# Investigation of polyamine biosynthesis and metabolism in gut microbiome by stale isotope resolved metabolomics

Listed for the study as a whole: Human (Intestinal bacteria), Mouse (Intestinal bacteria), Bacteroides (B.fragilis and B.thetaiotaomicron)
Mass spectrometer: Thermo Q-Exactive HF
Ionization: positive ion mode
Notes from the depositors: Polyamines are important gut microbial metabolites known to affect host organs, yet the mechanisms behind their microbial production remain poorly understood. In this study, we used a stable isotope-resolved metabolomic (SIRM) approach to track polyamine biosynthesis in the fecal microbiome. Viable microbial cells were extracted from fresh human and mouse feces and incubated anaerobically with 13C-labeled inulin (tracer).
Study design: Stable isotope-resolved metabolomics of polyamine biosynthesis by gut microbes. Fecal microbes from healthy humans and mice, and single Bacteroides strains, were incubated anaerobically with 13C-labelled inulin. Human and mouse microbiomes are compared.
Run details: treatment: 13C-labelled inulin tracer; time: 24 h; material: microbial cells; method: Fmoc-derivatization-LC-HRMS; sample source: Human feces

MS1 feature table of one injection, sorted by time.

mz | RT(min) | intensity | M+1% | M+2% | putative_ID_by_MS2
115.964 | 0.57 | 8.4e6 | - | - |
113.964 | 0.57 | 4.5e6 | 2 | - |
117.960 | 0.57 | 3.4e6 | - | - |
140.951 | 0.57 | 3.3e6 | - | - |
158.003 | 0.57 | 6.5e6 | 4 | - |
128.951 | 0.57 | 3.5e6 | 2 | - |
158.961 | 0.57 | 3.3e6 | 4 | - |
223.063 | 0.59 | 6.3e6 | - | - |
297.082 | 0.59 | 4.4e6 | - | - |
99.081 | 0.61 | 9.3e6 | - | - |
299.061 | 0.61 | 5.5e6 | - | - |
107.049 | 0.62 | 2.2e7 | 7 | - |
101.060 | 0.62 | 7.3e6 | 6 | - |
89.060 | 0.62 | 3.8e6 | - | - |
79.055 | 0.62 | 3.2e6 | - | - |
153.127 | 0.62 | 4.4e6 | 12 | - |
90.977 | 0.68 | 4.0e6 | - | - |
288.922 | 0.70 | 4.5e6 | 6 | 2 |
155.068 | 0.74 | 8.2e6 | - | - |
393.082 | 0.75 | 5.0e6 | - | - |
90.977 | 0.76 | 6.8e7 | - | - |
770.850 | 0.78 | 2.6e7 | 13 | 5 |
838.837 | 0.78 | 2.4e7 | 14 | 5 |
906.824 | 0.78 | 1.6e7 | - | - |
804.843 | 0.78 | 5.5e6 | 15 | - |
872.830 | 0.78 | 5.0e6 | - | - |
499.904 | 0.78 | 3.8e6 | - | - |
567.891 | 0.78 | 3.4e6 | - | - |
226.951 | 0.79 | 2.8e8 | 4 | 1 |
158.964 | 0.79 | 8.0e7 | 2 | 1 |
430.913 | 0.79 | 7.8e7 | - | - |
90.977 | 0.79 | 7.6e7 | 1 | - |
294.939 | 0.79 | 1.5e7 | 5 | - |
974.811 | 0.79 | 1.1e7 | 17 | 5 |
362.926 | 0.79 | 6.0e7 | - | - |
736.856 | 0.79 | 6.7e6 | - | - |
940.818 | 0.79 | 3.9e6 | 19 | - |
498.901 | 0.80 | 4.4e7 | - | - |
566.888 | 0.80 | 3.6e7 | - | - |
702.862 | 0.80 | 3.3e7 | - | - |
634.875 | 0.80 | 3.1e7 | - | - |
301.141 | 0.80 | 9.9e6 | - | - |
668.869 | 0.80 | 4.0e6 | - | - |
431.917 | 0.81 | 5.6e6 | 35 | 4 |
363.929 | 0.81 | 3.5e6 | - | - |
703.866 | 0.81 | 4.1e6 | 32 | 3 |
635.878 | 0.81 | 3.4e6 | - | - |
136.062 | 0.83 | 3.7e6 | - | - | C5H6N5+
104.071 | 0.85 | 3.3e7 | 4 | 1 | C4H10NO2+
160.133 | 0.87 | 6.6e6 | 11 | - |
136.062 | 0.87 | 1.2e7 | 12 | 3 | C5H6N5+
267.978 | 0.88 | 3.4e6 | 6 | - |
178.009 | 0.89 | 5.6e6 | 5 | - |
295.973 | 0.89 | 8.2e6 | 7 | - |
364.994 | 0.91 | 4.1e6 | 9 | - |
101.060 | 0.92 | 4.5e6 | - | - |
131.162 | 0.93 | 3.5e6 | - | - |
156.027 | 0.93 | 3.5e6 | 5 | - |
202.180 | 0.93 | 4.9e6 | 13 | - | 4-Hydroxy-1-(2-hydroxyethyl)-2,2,6,6-tetramethylpiperidine, C11H23NO2 [M+H]+
104.050 | 0.95 | 4.5e6 | - | - |
131.162 | 0.95 | 3.2e6 | - | - |
571.024 | 0.96 | 1.6e7 | 18 | 4 |
159.998 | 0.96 | 1.6e8 | 4 | - |
434.015 | 0.96 | 3.0e7 | 13 | 2 |
297.007 | 0.96 | 2.9e7 | 9 | 1 |
708.032 | 0.96 | 4.1e6 | 25 | - |
101.060 | 0.98 | 5.1e6 | - | - |
124.039 | 1.00 | 7.4e6 | 7 | - | C6H6NO2+
104.050 | 1.00 | 3.4e6 | - | - |
104.050 | 1.01 | 5.3e6 | - | - |
107.049 | 1.01 | 1.3e7 | - | - |
123.055 | 1.02 | 9.6e6 | 7 | 2 | C6H7N2O+
273.029 | 1.03 | 3.4e6 | - | - |
116.034 | 1.05 | 2.4e7 | 4 | 1 |
255.019 | 1.05 | 3.7e6 | 10 | - |
557.990 | 1.05 | 3.3e6 | - | - |
529.037 | 1.06 | 3.5e6 | 20 | 5 |
101.060 | 1.07 | 5.6e6 | - | - |
171.149 | 1.07 | 1.2e7 | 10 | - |
104.050 | 1.07 | 3.8e6 | - | - |
153.041 | 1.08 | 6.5e6 | 8 | - |
273.120 | 1.10 | 4.1e6 | - | - |
268.104 | 1.11 | 2.4e7 | 15 | 7 |
130.050 | 1.11 | 5.7e6 | 5 | 3 |
101.060 | 1.11 | 5.5e6 | - | - |
136.062 | 1.11 | 4.9e6 | 13 | 5 |
182.081 | 1.11 | 3.3e6 | 10 | - |
156.138 | 1.12 | 7.6e6 | 11 | - |
86.097 | 1.13 | 6.7e6 | - | - |
132.102 | 1.14 | 1.6e7 | 6 | - |
254.161 | 1.14 | 1.1e7 | 11 | - |
115.039 | 1.15 | 3.6e7 | 5 | 1 | C5H7O3+
170.042 | 1.15 | 3.0e7 | 5 | 1 | C5H9NNaO4+
148.060 | 1.15 | 4.3e6 | 7 | - |
101.024 | 1.16 | 3.4e6 | 6 | - |
104.050 | 1.17 | 5.6e6 | 9 | - |
247.115 | 1.19 | 5.3e6 | 12 | - |
299.061 | 1.19 | 4.5e6 | - | - |
107.049 | 1.19 | 1.2e7 | - | - |
101.060 | 1.19 | 5.7e6 | - | - |
169.058 | 1.24 | 1.0e7 | 6 | 1 |
147.076 | 1.25 | 4.6e6 | 6 | - |
101.060 | 1.27 | 5.5e6 | - | - |
154.047 | 1.27 | 5.2e6 | 5 | - |
107.049 | 1.27 | 1.2e7 | - | - |
99.081 | 1.27 | 7.1e6 | - | - |
201.160 | 1.29 | 3.3e6 | 11 | - | C10H21N2O2+
169.097 | 1.36 | 4.1e6 | 9 | - |
101.060 | 1.37 | 5.7e6 | - | - |
166.086 | 1.38 | 2.2e7 | 11 | 1 | C9H12NO2+
120.081 | 1.38 | 2.0e7 | 9 | - | C8H10N+
302.196 | 1.44 | 3.8e6 | 16 | 2 |
107.049 | 1.47 | 1.3e7 | 8 | - |
144.081 | 1.47 | 3.3e6 | 13 | - |
187.144 | 1.48 | 6.4e6 | 10 | - |
130.050 | 1.50 | 3.6e6 | 5 | - |
100.076 | 1.51 | 9.0e6 | 6 | - |
231.170 | 1.52 | 7.8e6 | 11 | - |
101.060 | 1.53 | 5.4e6 | - | - |
229.154 | 1.54 | 4.1e6 | 12 | - |
107.049 | 1.58 | 1.2e7 | - | - |
107.049 | 1.65 | 1.2e7 | - | - |
219.097 | 1.67 | 3.8e6 | 10 | - | C8H15N2O5+
229.154 | 1.77 | 4.7e6 | 11 | - |
99.081 | 1.80 | 7.2e6 | - | - |
107.049 | 1.81 | 1.3e7 | - | - |
101.060 | 1.81 | 5.9e6 | - | - |
158.003 | 1.95 | 3.6e6 | - | - |
107.049 | 1.95 | 1.3e7 | - | - |
107.049 | 2.10 | 1.4e7 | - | - |
101.060 | 2.10 | 6.2e6 | - | - |
223.063 | 2.10 | 5.9e6 | - | - |
104.050 | 2.10 | 5.7e6 | - | - |
316.211 | 2.17 | 3.9e6 | 17 | 2 | C16H30NO5+
99.081 | 2.35 | 7.4e6 | - | - |
101.060 | 2.43 | 6.2e6 | - | - |
104.050 | 2.43 | 6.0e6 | - | - |
297.082 | 2.48 | 4.2e6 | - | - |
261.123 | 2.52 | 1.3e7 | 14 | 1 | cyclo(tyrosyl-prolyl), C14H16N2O3 [M+H]+
99.081 | 2.52 | 7.4e6 | - | - |
149.023 | 2.54 | 9.8e6 | - | - |
115.039 | 2.55 | 7.8e6 | 6 | - |
101.060 | 2.61 | 5.6e6 | - | - |
114.092 | 2.67 | 5.7e6 | 8 | - | C6H12NO+
101.060 | 2.67 | 5.9e6 | - | - |
101.060 | 2.70 | 5.8e6 | - | - |
261.123 | 2.79 | 1.2e7 | 15 | 1 | cyclo(tyrosyl-prolyl), C14H16N2O3 [M+H]+
101.060 | 2.82 | 5.5e6 | - | - |
197.128 | 2.84 | 1.0e7 | - | - |
101.060 | 2.96 | 5.8e6 | - | - |
89.060 | 2.96 | 3.4e6 | - | - |
316.211 | 2.97 | 1.0e7 | 17 | 2 | C16H30NO5+
130.050 | 3.01 | 1.5e7 | 5 | 1 |
162.076 | 3.02 | 7.2e6 | 7 | - | C6H12NO4+
99.081 | 3.02 | 7.2e6 | 8 | - |
107.049 | 3.10 | 1.3e7 | - | - |
107.049 | 3.22 | 1.3e7 | - | - |
107.049 | 3.36 | 1.2e7 | - | - |
101.060 | 3.36 | 5.7e6 | - | - |
114.092 | 3.41 | 4.8e6 | - | - |
107.049 | 3.52 | 1.2e7 | - | - |
99.081 | 3.52 | 7.1e6 | - | - |
104.050 | 3.52 | 4.2e6 | - | - |
101.060 | 3.59 | 5.4e6 | - | - |
104.050 | 3.62 | 4.5e6 | - | - |
99.081 | 3.64 | 6.9e6 | - | - |
101.060 | 3.66 | 5.3e6 | - | - |
104.050 | 3.66 | 4.0e6 | - | - |
101.060 | 3.76 | 5.5e6 | - | - |
104.050 | 3.80 | 4.9e6 | - | - |
243.134 | 3.86 | 3.2e6 | 12 | - | C11H19N2O4+
107.049 | 3.90 | 1.2e7 | 8 | - |
491.286 | 4.05 | 3.4e6 | 28 | 4 | C25H39N4O6+
130.050 | 4.07 | 5.8e6 | - | - |
211.144 | 4.08 | 9.8e6 | 11 | - |
107.049 | 4.14 | 1.2e7 | - | - |
101.060 | 4.14 | 5.5e6 | - | - |
104.050 | 4.15 | 4.2e6 | - | - |
101.060 | 4.22 | 5.5e6 | - | - |
104.050 | 4.22 | 4.0e6 | - | - |
99.081 | 4.23 | 7.0e6 | - | - |
107.049 | 4.23 | 1.2e7 | 8 | - |
101.060 | 4.28 | 5.6e6 | - | - |
211.144 | 4.30 | 4.6e6 | 12 | - |
101.060 | 4.34 | 5.4e6 | - | - |
376.223 | 4.34 | 4.9e6 | 21 | - |
245.128 | 4.38 | 2.1e7 | 15 | 1 |
104.050 | 4.39 | 4.1e6 | - | - |
430.243 | 4.42 | 4.1e6 | 20 | 4 |
345.220 | 4.46 | 3.3e6 | 39 | - |
107.049 | 4.48 | 1.2e7 | - | - |
101.060 | 4.48 | 5.5e6 | - | - |
101.060 | 4.60 | 5.5e6 | - | - |
245.128 | 4.63 | 1.2e7 | 15 | - |
104.050 | 4.64 | 3.6e6 | - | - |
104.050 | 4.67 | 3.5e6 | - | - |
101.060 | 4.70 | 5.2e6 | - | - |
104.050 | 4.76 | 3.2e6 | - | - |
107.049 | 4.79 | 1.2e7 | 8 | - |
101.060 | 4.79 | 5.4e6 | - | - |
104.050 | 4.79 | 3.5e6 | - | - |
107.049 | 4.80 | 1.2e7 | - | - |
104.050 | 4.83 | 3.3e6 | - | - |
107.049 | 4.90 | 1.2e7 | - | - |
104.050 | 4.90 | 3.2e6 | - | - |
135.080 | 4.90 | 6.0e6 | 11 | - | C9H11O+
344.206 | 4.90 | 5.7e6 | 18 | 3 |
299.149 | 4.90 | 5.4e6 | 17 | 2 |
165.076 | 4.90 | 4.3e6 | 7 | 1 | C6H13O5+
101.060 | 4.96 | 5.5e6 | - | - |
104.050 | 4.96 | 3.7e6 | - | - |
104.050 | 5.06 | 3.3e6 | - | - |
562.821 | 5.06 | 3.6e6 | 67 | - |
89.060 | 5.10 | 3.4e6 | - | - |
101.060 | 5.11 | 5.5e6 | - | - |
104.050 | 5.12 | 3.9e6 | - | - |
214.050 | 5.13 | 1.1e7 | 13 | - |
107.049 | 5.16 | 1.2e7 | 8 | - |
101.060 | 5.16 | 5.3e6 | - | - |
101.060 | 5.19 | 5.4e6 | - | - |
101.060 | 5.25 | 5.7e6 | - | - |
104.050 | 5.25 | 3.4e6 | - | - |
107.049 | 5.26 | 1.2e7 | - | - |
99.081 | 5.26 | 7.5e6 | - | - |
104.050 | 5.28 | 3.7e6 | - | - |
378.144 | 5.34 | 1.3e7 | 24 | 3 |
99.081 | 5.36 | 7.5e6 | - | - |
101.060 | 5.37 | 5.4e6 | - | - |
104.050 | 5.38 | 4.1e6 | - | - |
107.049 | 5.48 | 1.3e7 | - | - |
104.050 | 5.48 | 4.0e6 | - | - |
397.187 | 5.52 | 6.1e6 | 22 | 4 |
101.060 | 5.54 | 5.6e6 | - | - |
107.049 | 5.55 | 1.2e7 | 9 | - |
104.050 | 5.59 | 3.7e6 | - | - |
104.050 | 5.63 | 3.5e6 | - | - |
107.049 | 5.63 | 1.2e7 | - | - |
104.050 | 5.68 | 3.2e6 | - | - |
355.165 | 5.75 | 1.2e7 | 21 | 3 |
107.049 | 5.91 | 1.2e7 | - | - |
104.050 | 5.91 | 3.2e6 | - | - |
369.180 | 5.92 | 2.0e7 | 23 | 4 | C21H25N2O4+
104.050 | 5.97 | 3.4e6 | - | - |
101.060 | 5.99 | 5.7e6 | - | - |
104.050 | 6.00 | 3.2e6 | - | - |
195.080 | 6.01 | 3.3e6 | 16 | - |
463.099 | 6.04 | 1.8e7 | 24 | 8 |
107.049 | 6.07 | 1.2e7 | - | - |
104.050 | 6.09 | 3.3e6 | - | - |
107.049 | 6.12 | 1.2e7 | - | - |
107.049 | 6.19 | 1.2e7 | - | - |
101.060 | 6.20 | 5.5e6 | - | - |
101.060 | 6.30 | 5.2e6 | - | - |
104.050 | 6.33 | 3.8e6 | - | - |
101.060 | 6.43 | 5.2e6 | - | - |
438.131 | 6.46 | 3.3e6 | 25 | - |
107.049 | 6.47 | 1.2e7 | - | - |
153.127 | 6.49 | 3.2e6 | - | - |
101.060 | 6.50 | 5.4e6 | - | - |
101.060 | 6.52 | 5.4e6 | - | - |
226.180 | 6.61 | 9.1e6 | 13 | - | C13H24NO2+
244.190 | 6.62 | 3.7e6 | 14 | - |
107.049 | 6.63 | 1.2e7 | - | - |
398.171 | 6.63 | 1.5e7 | 23 | 4 |
130.159 | 6.64 | 1.4e8 | - | - | C8H20N+
369.144 | 6.67 | 9.3e6 | 21 | 4 |
179.085 | 6.68 | 5.7e6 | 16 | - |
101.060 | 6.70 | 5.6e6 | - | - |
104.050 | 6.70 | 3.2e6 | - | - |
388.121 | 6.72 | 8.0e7 | 22 | 4 |
166.053 | 6.72 | 1.1e7 | 6 | 4 |
433.179 | 6.72 | 5.2e6 | 26 | 4 |
410.103 | 6.72 | 4.7e6 | 26 | 3 |
101.060 | 6.74 | 5.4e6 | - | - |
274.274 | 6.79 | 1.9e7 | 17 | 1 |
163.039 | 6.81 | 7.3e6 | 10 | - |
101.060 | 6.81 | 5.0e6 | - | - |
318.300 | 6.83 | 1.1e7 | 18 | 2 |
230.248 | 6.83 | 4.5e6 | 15 | - |
658.263 | 6.83 | 4.2e6 | 45 | 75 | C30H36F3N9O3P+
656.256 | 6.83 | 3.4e6 | 51 | - | C31H37F2N7O5P+
101.060 | 6.85 | 5.2e6 | - | - |
101.060 | 6.92 | 5.6e6 | - | - |
416.155 | 6.93 | 4.2e6 | - | - |
101.060 | 6.97 | 5.3e6 | - | - |
101.060 | 7.02 | 5.5e6 | - | - |
400.269 | 7.03 | 3.6e6 | 26 | - |
189.112 | 7.03 | 3.6e6 | 12 | - | C9H17O4+
207.122 | 7.04 | 9.4e6 | 12 | - | C9H19O5+
171.101 | 7.04 | 4.8e6 | 12 | - |
288.289 | 7.05 | 1.3e8 | 18 | 2 |
355.211 | 7.05 | 5.8e6 | - | - |
101.060 | 7.05 | 4.9e6 | - | - |
244.263 | 7.07 | 4.4e6 | 19 | - | C15H34NO+
344.131 | 7.13 | 5.4e6 | 20 | 4 | C19H22NO3S+
355.128 | 7.14 | 4.0e6 | 21 | 3 |
101.060 | 7.15 | 5.4e6 | - | - |
100.040 | 7.15 | 3.2e6 | - | - |
87.045 | 7.18 | 3.2e6 | - | - |
192.050 | 7.20 | 4.0e6 | 8 | 8 | C6H10NO6+
179.085 | 7.21 | 2.6e7 | 16 | 1 |
370.128 | 7.21 | 1.1e7 | 23 | - |
130.050 | 7.21 | 8.0e6 | 6 | 7 |
148.060 | 7.21 | 1.2e7 | 7 | 7 |
244.263 | 7.23 | 3.3e6 | - | - | C15H34NO+
87.045 | 7.24 | 3.3e6 | - | - |
87.045 | 7.28 | 3.6e6 | - | - |
304.284 | 7.29 | 4.0e6 | 20 | 2 |
87.045 | 7.30 | 3.3e6 | 6 | - |
247.172 | 7.30 | 3.7e6 | 14 | 5 |
104.050 | 7.30 | 3.3e6 | - | - |
286.274 | 7.37 | 7.3e6 | 18 | 2 |
101.060 | 7.39 | 4.8e6 | - | - |
225.196 | 7.40 | 8.0e6 | 15 | - |
101.060 | 7.42 | 5.1e6 | - | - |
342.133 | 7.44 | 4.6e6 | 21 | 3 |
149.023 | 7.45 | 1.3e7 | 9 | 1 |
120.066 | 7.45 | 6.1e6 | - | - | C4H10NO3+
413.198 | 7.45 | 5.5e6 | 23 | 11 |
101.060 | 7.45 | 5.0e6 | - | - |
411.191 | 7.45 | 4.2e6 | 33 | - | C23H27N2O5+
192.138 | 7.45 | 4.2e6 | 13 | - | C12H18NO+
228.196 | 7.54 | 1.2e7 | - | - | C13H26NO2+
131.162 | 7.55 | 1.6e7 | - | - |
302.305 | 7.58 | 3.6e6 | 21 | - |
116.034 | 7.58 | 4.2e6 | - | - |
378.094 | 7.61 | 3.0e7 | 21 | - |
131.163 | 7.61 | 1.3e7 | - | - |
101.024 | 7.62 | 4.4e6 | - | - |
134.045 | 7.63 | 1.4e7 | - | - | C4H8NO4+
107.049 | 7.63 | 1.1e7 | - | - |
78.019 | 7.65 | 5.0e7 | 2 | - |
401.170 | 7.65 | 1.7e7 | 25 | - |
101.024 | 7.65 | 8.8e6 | - | - |
294.112 | 7.65 | 3.2e6 | - | - |
711.217 | 7.67 | 2.3e7 | 37 | 9 |
375.145 | 7.67 | 6.0e6 | 15 | - |
179.085 | 7.68 | 1.5e9 | 15 | 1 |
356.112 | 7.68 | 4.0e8 | 21 | - |
373.139 | 7.68 | 2.2e8 | - | - | C19H21N2O6+
178.035 | 7.68 | 1.0e8 | - | - |
178.078 | 7.68 | 3.2e7 | - | - |
134.045 | 7.68 | 2.1e7 | 7 | - | C4H8NO4+
256.096 | 7.68 | 9.3e6 | - | - |
212.107 | 7.69 | 6.2e6 | 15 | - |
194.096 | 7.69 | 5.3e6 | 17 | - | C14H12N+
728.244 | 7.69 | 3.3e6 | - | - |
78.019 | 7.70 | 4.7e7 | - | - |
374.142 | 7.70 | 4.6e7 | - | - |
116.034 | 7.70 | 3.2e7 | 4 | - |
358.118 | 7.70 | 1.1e7 | 14 | - |
131.162 | 7.71 | 1.2e7 | - | - |
181.064 | 7.71 | 3.3e6 | - | - |
312.123 | 7.73 | 2.3e7 | 21 | - | C18H18NO4+
107.049 | 7.75 | 1.1e7 | - | - |
158.154 | 7.76 | 2.9e7 | 10 | - | C9H20NO+
90.055 | 7.76 | 8.1e6 | - | - | C3H8NO2+
179.078 | 7.77 | 3.6e6 | - | - |
78.019 | 7.77 | 1.3e7 | - | - |
90.055 | 7.78 | 7.6e6 | 4 | - | C3H8NO2+
99.081 | 7.78 | 6.6e6 | - | - |
394.068 | 7.78 | 4.0e6 | 26 | - |
101.060 | 7.80 | 5.3e6 | - | - |
316.321 | 7.82 | 7.5e7 | 20 | 2 | C19H42NO2+
99.081 | 7.83 | 6.9e6 | - | - |
101.060 | 7.89 | 5.3e6 | - | - |
255.159 | 7.90 | 1.4e7 | 15 | 1 |
101.060 | 7.93 | 5.0e6 | - | - |
136.076 | 7.96 | 4.2e6 | - | - |
179.085 | 7.98 | 6.1e8 | 15 | 1 |
165.055 | 7.98 | 3.7e6 | 13 | - |
182.081 | 7.99 | 1.4e7 | - | - | Tyrosine, C9H11NO3 [M+H]+
367.201 | 7.99 | 7.8e6 | 33 | - | C22H27N2O3+
369.208 | 7.99 | 6.7e6 | 21 | 6 |
136.076 | 7.99 | 5.1e6 | 9 | - |
404.149 | 7.99 | 4.7e6 | 25 | 5 |
101.060 | 7.99 | 5.0e6 | - | - |
389.183 | 7.99 | 3.7e6 | 35 | - | C22H26N2NaO3+
178.077 | 8.00 | 8.4e6 | - | - |
134.045 | 8.02 | 4.8e6 | - | - |
181.064 | 8.03 | 4.7e6 | 18 | - |
334.104 | 8.05 | 1.4e7 | 20 | 5 |
312.123 | 8.05 | 1.2e7 | - | - | C18H18NO4+
90.055 | 8.05 | 9.0e6 | - | - | C3H8NO2+
329.149 | 8.05 | 4.2e6 | 20 | 5 |
134.045 | 8.05 | 6.9e6 | 6 | 1 |
181.064 | 8.07 | 4.1e6 | - | - |
304.299 | 8.07 | 3.5e6 | 22 | - | C21H38N [M]+
90.055 | 8.09 | 7.7e6 | - | - | C3H8NO2+
107.049 | 8.10 | 1.2e7 | - | - |
90.055 | 8.10 | 5.1e6 | - | - |
134.045 | 8.11 | 3.3e6 | - | - |
473.137 | 8.13 | 7.0e6 | 27 | 3 | C23H25N2O7S+
314.305 | 8.14 | 3.2e6 | 21 | - |
340.154 | 8.18 | 6.7e6 | 23 | 3 |
101.060 | 8.18 | 5.6e6 | - | - |
118.086 | 8.19 | 4.0e6 | 6 | - | C5H12NO2+
171.149 | 8.23 | 3.2e6 | - | - | C9H19N2O+
130.159 | 8.26 | 2.0e8 | - | - | C8H20N+
101.060 | 8.26 | 5.2e6 | - | - |
